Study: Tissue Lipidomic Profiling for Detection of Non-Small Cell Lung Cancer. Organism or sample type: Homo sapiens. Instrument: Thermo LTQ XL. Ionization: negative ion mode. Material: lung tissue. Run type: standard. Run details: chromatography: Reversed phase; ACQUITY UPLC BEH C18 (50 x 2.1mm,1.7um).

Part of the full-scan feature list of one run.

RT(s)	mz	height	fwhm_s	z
24	145.0506	6.4e4	21	-
27	197.8076	9.3e6	13	-
27	160.8411	1.6e6	8	-
27	162.8383	1.5e6	8	-
27	164.8353	5.1e5	8	-
27	305.9371	3.3e5	11	-
27	174.8285	2.9e5	21	-
27	307.9341	2.9e5	13	-
27	269.9604	2.3e5	6	-
27	187.8604	2.2e5	13	-
27	119.9458	1.4e5	11	-
27	189.8574	1.2e5	11	-
29	226.9784	1.2e6	6	-
29	286.0272	1.0e6	6	-
29	146.9650	8.8e5	11	-
29	137.0346	5.0e5	6	-
29	469.9866	4.3e5	6	-
29	167.0344	3.0e5	9	-
29	471.9836	2.8e5	11	-
29	279.0896	2.8e5	9	-
29	128.0342	1.4e5	9	-
29	155.8733	1.3e5	9	-
29	157.0112	7.0e4	15	-
29	183.0667	7.0e4	39	-
29	157.8712	6.8e4	11	-
31	242.1763	5.8e6	8	-
31	248.9606	4.4e6	8	1
31	195.0246	5.2e5	8	-
31	154.9729	4.7e5	8	-
31	126.9039	4.3e5	21	-
31	228.1605	4.2e5	8	-
31	469.3654	4.1e5	8	1
31	152.9772	3.9e5	8	-
31	271.1039	3.7e5	11	-
31	224.9991	1.9e5	8	-
31	174.0013	1.8e5	11	-
31	384.9360	1.6e5	13	-
31	264.9347	1.1e5	11	-
31	223.0282	8.7e4	8	-
33	193.0866	1.1e5	11	-
35	355.0293	7.8e5	8	-
35	194.0818	7.0e5	8	-
35	385.0221	8.2e4	8	-
35	291.1642	7.3e4	8	-
37	265.1482	1.3e6	10	1
37	297.1533	6.2e5	10	1
37	666.0615	2.8e5	10	1
37	481.3656	1.5e5	9	-
37	165.9053	8.5e4	78	-
37	499.1721	6.5e4	9	-
39	429.0480	7.2e5	9	-
39	121.0396	2.0e5	39	-
39	197.8518	1.4e5	44	-
42	311.1692	2.0e6	9	1
42	275.1690	7.6e5	9	1
42	309.1746	5.1e5	11	-
42	174.8283	2.8e5	30	-
42	262.7691	1.2e5	15	-
42	305.9371	1.1e5	15	1
42	269.9602	8.8e4	15	-
42	199.8494	6.8e4	24	-
42	493.2485	6.8e4	6	-
44	256.9553	4.1e5	15	-
44	126.9039	4.1e5	11	-
44	353.2009	2.7e5	10	-
44	321.2110	1.4e5	14	-
44	264.7669	6.2e4	28	-
46	260.7721	1.0e5	22	-
46	501.0893	7.9e4	12	-
48	325.1848	2.7e6	12	1
48	397.2271	1.6e5	12	1
48	137.0234	1.4e5	75	-
48	250.1451	1.0e5	12	-
48	441.2533	8.5e4	8	-
50	217.0483	5.2e6	10	1
50	293.1795	1.5e6	10	1
50	170.8325	1.2e6	34	1
50	244.0675	8.8e5	10	1
50	168.8355	8.1e5	32	-
50	271.1038	6.3e5	10	-
50	487.3443	3.3e5	8	-
50	154.9728	2.7e5	12	-
50	226.9784	1.8e5	18	-
50	653.3034	1.8e5	8	-
50	507.2638	1.5e5	10	-
50	204.9567	1.4e5	23	-
50	236.1054	1.3e5	10	-
50	475.2570	1.2e5	12	-
50	485.2797	9.9e4	10	-
50	531.1744	9.9e4	8	-
50	112.9811	9.4e4	10	-
50	667.3025	9.1e4	10	-
50	235.0629	8.7e4	14	-
50	145.0506	7.3e4	22	-
50	476.1562	7.2e4	8	-
50	241.0931	7.2e4	6	-
50	221.1544	6.3e4	8	-
52	181.0711	1.7e7	12	1
52	339.2004	3.7e6	8	1
52	404.1051	2.8e6	12	1
